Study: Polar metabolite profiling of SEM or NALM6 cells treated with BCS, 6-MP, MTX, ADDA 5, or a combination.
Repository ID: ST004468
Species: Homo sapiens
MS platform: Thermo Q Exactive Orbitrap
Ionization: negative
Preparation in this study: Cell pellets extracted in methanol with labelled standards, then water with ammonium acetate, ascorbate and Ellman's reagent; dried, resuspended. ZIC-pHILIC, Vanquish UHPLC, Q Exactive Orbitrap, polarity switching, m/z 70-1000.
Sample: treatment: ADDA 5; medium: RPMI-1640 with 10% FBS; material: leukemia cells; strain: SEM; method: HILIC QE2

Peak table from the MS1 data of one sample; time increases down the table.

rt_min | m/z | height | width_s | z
6.05 | 203.995 | 1.5e6 | 4 | -
6.05 | 154.964 | 1.5e6 | 4 | -
6.05 | 204.979 | 1.4e6 | 6 | -
6.05 | 214.988 | 1.1e6 | 4 | -
6.05 | 162.003 | 1.1e6 | 4 | -
6.05 | 98.743 | 1.1e6 | 6 | -
6.05 | 492.932 | 1.0e6 | 7 | -
6.05 | 87.885 | 9.8e5 | 4 | -
6.05 | 189.993 | 9.7e5 | 6 | -
6.05 | 226.009 | 9.7e5 | 3 | -
6.05 | 201.002 | 8.6e5 | 4 | -
6.05 | 256.974 | 8.6e5 | 4 | -
6.05 | 202.988 | 8.5e5 | 4 | -
6.05 | 108.005 | 7.6e5 | 6 | -
6.05 | 154.982 | 7.0e5 | 4 | -
6.05 | 134.008 | 6.9e5 | 6 | -
6.05 | 245.039 | 6.8e5 | 8 | -
6.05 | 139.987 | 6.1e5 | 4 | -
6.05 | 333.042 | 5.7e5 | 4 | 1
6.05 | 283.264 | 5.5e5 | 4 | -
6.05 | 177.980 | 5.4e5 | 6 | -
6.05 | 78.906 | 5.2e5 | 4 | -
6.05 | 154.015 | 5.2e5 | 6 | -
6.05 | 200.985 | 4.8e5 | 4 | -
6.05 | 241.021 | 4.8e5 | 4 | -
6.05 | 225.998 | 4.7e5 | 4 | -
6.05 | 174.003 | 4.6e5 | 10 | -
6.05 | 410.960 | 4.2e5 | 6 | -
6.05 | 153.990 | 4.0e5 | 6 | -
6.05 | 150.003 | 4.0e5 | 4 | -
6.05 | 151.995 | 4.0e5 | 6 | -
6.05 | 125.004 | 4.0e5 | 4 | -
6.05 | 148.995 | 3.9e5 | 6 | -
6.05 | 168.014 | 3.5e5 | 6 | -
6.05 | 123.010 | 3.5e5 | 6 | -
6.05 | 147.016 | 3.4e5 | 4 | -
6.05 | 228.997 | 3.2e5 | 3 | -
6.05 | 138.944 | 3.0e5 | 4 | -
6.05 | 161.037 | 2.9e5 | 6 | -
6.05 | 132.058 | 2.8e5 | 6 | -
